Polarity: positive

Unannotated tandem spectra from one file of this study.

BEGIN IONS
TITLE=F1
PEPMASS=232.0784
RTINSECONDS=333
79.0218 100
180.9840 26
202.0761 23
84.9601 15
62.0191 12
223.9442 10
END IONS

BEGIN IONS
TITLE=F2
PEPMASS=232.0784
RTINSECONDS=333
79.0217 100
180.9840 60
84.9603 43
62.0192 23
167.9650 22
223.9433 21
92.0290 20
END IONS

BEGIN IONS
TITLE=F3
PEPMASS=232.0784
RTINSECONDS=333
79.0217 100
180.9838 69
84.9598 63
223.9435 38
62.0190 32
END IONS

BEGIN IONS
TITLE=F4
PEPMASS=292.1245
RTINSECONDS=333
292.1245 100
END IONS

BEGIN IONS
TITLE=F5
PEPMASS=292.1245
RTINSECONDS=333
101.0031 100
211.0986 70
END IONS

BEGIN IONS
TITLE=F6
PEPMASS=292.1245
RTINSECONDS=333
101.0029 100
END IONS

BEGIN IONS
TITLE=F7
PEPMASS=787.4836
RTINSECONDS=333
787.4822 100
783.4871 34
784.4914 15
END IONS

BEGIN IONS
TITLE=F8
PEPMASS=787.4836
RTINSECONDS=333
143.1064 100
125.0958 33
END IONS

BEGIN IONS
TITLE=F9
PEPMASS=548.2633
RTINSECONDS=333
548.2625 100
END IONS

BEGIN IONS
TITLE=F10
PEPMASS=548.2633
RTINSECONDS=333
548.2596 100
448.2096 65
END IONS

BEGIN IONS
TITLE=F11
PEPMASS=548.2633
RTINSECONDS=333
548.2620 100
448.2104 65
END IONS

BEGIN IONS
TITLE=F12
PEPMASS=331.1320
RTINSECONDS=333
331.1323 100
END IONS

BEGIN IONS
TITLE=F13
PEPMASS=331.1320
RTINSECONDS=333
292.1245 100
79.0215 75
283.1201 68
177.0064 64
END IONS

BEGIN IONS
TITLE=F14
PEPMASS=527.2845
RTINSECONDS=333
347.2214 100
END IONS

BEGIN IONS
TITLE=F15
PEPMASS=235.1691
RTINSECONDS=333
211.9635 100
235.1689 91
193.9528 80
92.0287 75
END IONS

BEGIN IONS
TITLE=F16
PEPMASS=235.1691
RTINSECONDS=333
149.9638 100
92.0274 87
235.1687 69
END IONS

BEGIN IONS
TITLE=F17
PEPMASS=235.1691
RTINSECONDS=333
149.9638 100
193.9536 75
END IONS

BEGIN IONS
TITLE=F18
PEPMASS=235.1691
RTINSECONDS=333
193.9525 100
149.9629 57
END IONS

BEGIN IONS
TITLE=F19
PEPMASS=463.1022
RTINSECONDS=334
463.1026 100
END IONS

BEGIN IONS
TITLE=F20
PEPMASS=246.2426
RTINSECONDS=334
246.2426 100
END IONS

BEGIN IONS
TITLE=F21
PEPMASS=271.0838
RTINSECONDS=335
254.6097 100
271.0838 64
252.5900 40
260.5764 37
255.1114 31
END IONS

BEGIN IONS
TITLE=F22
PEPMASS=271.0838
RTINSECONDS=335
79.0218 100
92.0294 37
241.0828 16
END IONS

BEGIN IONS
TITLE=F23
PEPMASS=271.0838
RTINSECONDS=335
79.0216 100
END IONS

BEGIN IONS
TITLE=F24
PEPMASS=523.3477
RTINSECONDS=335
523.3474 100
END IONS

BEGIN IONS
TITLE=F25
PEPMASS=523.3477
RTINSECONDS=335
95.0859 100
307.2635 83
END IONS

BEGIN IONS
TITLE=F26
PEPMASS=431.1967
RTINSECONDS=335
431.1970 100
END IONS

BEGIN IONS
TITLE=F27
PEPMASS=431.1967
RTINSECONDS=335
137.0238 100
431.1954 67
295.1806 47
END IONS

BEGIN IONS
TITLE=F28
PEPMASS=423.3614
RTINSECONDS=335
423.3630 100
405.3540 70
END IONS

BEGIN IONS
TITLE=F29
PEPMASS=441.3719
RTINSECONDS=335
441.3710 100
92.0252 83
END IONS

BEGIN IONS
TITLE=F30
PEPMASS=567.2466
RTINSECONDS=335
347.1856 100
425.1995 77
301.1800 75
348.1889 22
426.2031 18
302.1832 17
273.1849 8
410.1941 8
364.2120 7
283.1695 4
427.2007 4
369.1670 4
273.1035 4
349.1915 4
444.1731 4
425.6793 3
231.1017 3
END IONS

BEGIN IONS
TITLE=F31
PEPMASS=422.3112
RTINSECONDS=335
229.1439 100
147.0443 77
92.0258 61
END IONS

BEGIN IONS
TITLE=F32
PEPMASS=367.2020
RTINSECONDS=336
367.2020 100
END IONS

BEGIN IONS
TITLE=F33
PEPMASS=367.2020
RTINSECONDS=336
367.2021 100
END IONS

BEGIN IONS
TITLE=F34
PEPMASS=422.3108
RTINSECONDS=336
261.1270 100
369.2635 90
422.3108 84
262.1277 12
END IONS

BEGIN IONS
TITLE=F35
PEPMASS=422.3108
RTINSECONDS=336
229.1433 100
269.1747 95
END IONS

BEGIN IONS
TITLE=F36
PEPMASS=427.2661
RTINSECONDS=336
423.3614 100
424.3645 33
405.3510 29
406.3541 10
425.3677 6
325.1123 4
217.1948 4
END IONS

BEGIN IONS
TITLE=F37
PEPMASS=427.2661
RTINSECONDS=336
427.2659 100
END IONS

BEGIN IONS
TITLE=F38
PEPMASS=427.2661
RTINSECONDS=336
427.2672 100
92.0278 43
END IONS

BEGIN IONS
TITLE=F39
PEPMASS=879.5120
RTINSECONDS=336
423.3614 100
783.4876 36
424.3645 33
801.4981 33
441.3719 32
405.3510 29
765.4772 21
784.4908 17
802.5024 13
766.4802 11
442.3750 10
406.3541 10
823.4800 7
425.3677 6
785.4936 5
879.5120 4
325.1123 4
803.5064 4
END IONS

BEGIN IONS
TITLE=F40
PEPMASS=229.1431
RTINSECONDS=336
229.1431 100
END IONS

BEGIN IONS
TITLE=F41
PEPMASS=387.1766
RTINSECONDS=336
387.1765 100
280.0894 70
282.1089 37
382.2232 3
END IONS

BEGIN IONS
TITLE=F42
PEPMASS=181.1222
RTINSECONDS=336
181.1222 100
END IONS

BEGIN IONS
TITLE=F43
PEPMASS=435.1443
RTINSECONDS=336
435.1443 100
430.1894 47
END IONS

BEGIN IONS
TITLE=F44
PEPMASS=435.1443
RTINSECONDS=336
435.1452 100
END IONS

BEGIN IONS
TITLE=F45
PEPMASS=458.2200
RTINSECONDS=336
458.2202 100
181.1222 33
END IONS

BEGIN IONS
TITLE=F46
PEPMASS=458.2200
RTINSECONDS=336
458.2196 100
END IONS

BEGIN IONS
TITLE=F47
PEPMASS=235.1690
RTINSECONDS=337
235.1682 100
193.9541 92
92.0245 91
92.0305 86
84.9600 78
END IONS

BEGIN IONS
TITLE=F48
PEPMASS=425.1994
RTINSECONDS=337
347.1856 100
301.1799 76
425.1994 72
348.1888 21
302.1832 17
410.1941 8
273.1850 7
364.2120 7
283.1694 5
369.1671 4
231.1017 4
END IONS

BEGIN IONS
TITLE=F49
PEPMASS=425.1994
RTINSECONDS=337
79.0218 100
301.1801 77
231.1018 27
283.1693 19
273.1851 16
241.1226 10
217.1222 5
109.1013 4
219.1014 3
63.9984 3
347.1859 3
END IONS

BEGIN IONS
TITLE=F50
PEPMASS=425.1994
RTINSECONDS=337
79.0218 100
301.1802 84
231.1018 27
283.1696 19
273.1851 15
241.1229 10
217.1224 6
347.1858 4
257.1537 4
63.9985 3
259.1329 3
259.1682 3
109.1012 3
END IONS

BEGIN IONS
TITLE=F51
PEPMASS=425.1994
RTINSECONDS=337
79.0218 100
301.1802 81
231.1019 24
283.1695 18
273.1854 14
241.1228 9
217.1224 5
92.0277 5
259.1335 4
347.1869 4
219.1023 4
109.1012 4
END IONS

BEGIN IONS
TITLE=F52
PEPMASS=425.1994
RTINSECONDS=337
79.0218 100
301.1801 82
231.1018 29
283.1695 18
273.1851 15
241.1225 9
217.1227 4
257.1536 4
63.9986 4
259.1339 4
347.1848 4
END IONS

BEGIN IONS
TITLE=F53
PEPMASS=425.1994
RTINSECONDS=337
79.0218 100
301.1802 92
231.1018 25
283.1697 19
273.1852 14
241.1225 11
347.1846 5
219.1016 4
217.1221 4
63.9985 4
259.1339 4
259.1700 3
257.1546 3
END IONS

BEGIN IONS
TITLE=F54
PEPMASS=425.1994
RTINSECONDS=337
79.0218 100
301.1801 82
231.1020 25
283.1694 19
273.1852 16
241.1222 9
217.1224 5
63.9985 4
259.1333 4
219.1020 3
347.1837 3
257.1537 3
END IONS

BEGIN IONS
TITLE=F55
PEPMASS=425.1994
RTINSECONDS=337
79.0218 100
301.1802 79
231.1019 25
283.1697 18
273.1850 14
241.1222 10
63.9984 4
347.1854 3
217.1225 3
259.1703 3
257.1540 3
END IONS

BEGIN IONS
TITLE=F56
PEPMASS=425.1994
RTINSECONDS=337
79.0218 100
301.1802 74
231.1018 24
283.1696 15
273.1855 15
241.1221 11
217.1225 6
109.1017 4
63.9985 4
219.1024 4
259.1346 3
END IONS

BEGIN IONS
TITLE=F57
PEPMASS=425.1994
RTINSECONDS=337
79.0218 100
301.1800 74
231.1018 22
283.1691 20
273.1851 14
241.1230 11
92.0278 5
217.1243 4
347.1873 4
109.1013 4
257.1541 4
END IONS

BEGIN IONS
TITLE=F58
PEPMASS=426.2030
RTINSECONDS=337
79.0218 100
302.1836 76
301.1804 18
232.1053 16
284.1729 16
274.1889 13
231.1019 10
80.0251 9
242.1255 7
283.1687 6
273.1854 5
366.1606 4
63.9984 4
241.1228 3
348.1891 3
218.1259 3
END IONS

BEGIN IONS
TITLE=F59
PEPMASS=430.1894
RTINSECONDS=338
430.1894 100
END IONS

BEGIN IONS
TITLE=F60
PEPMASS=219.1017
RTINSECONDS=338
219.1017 100
END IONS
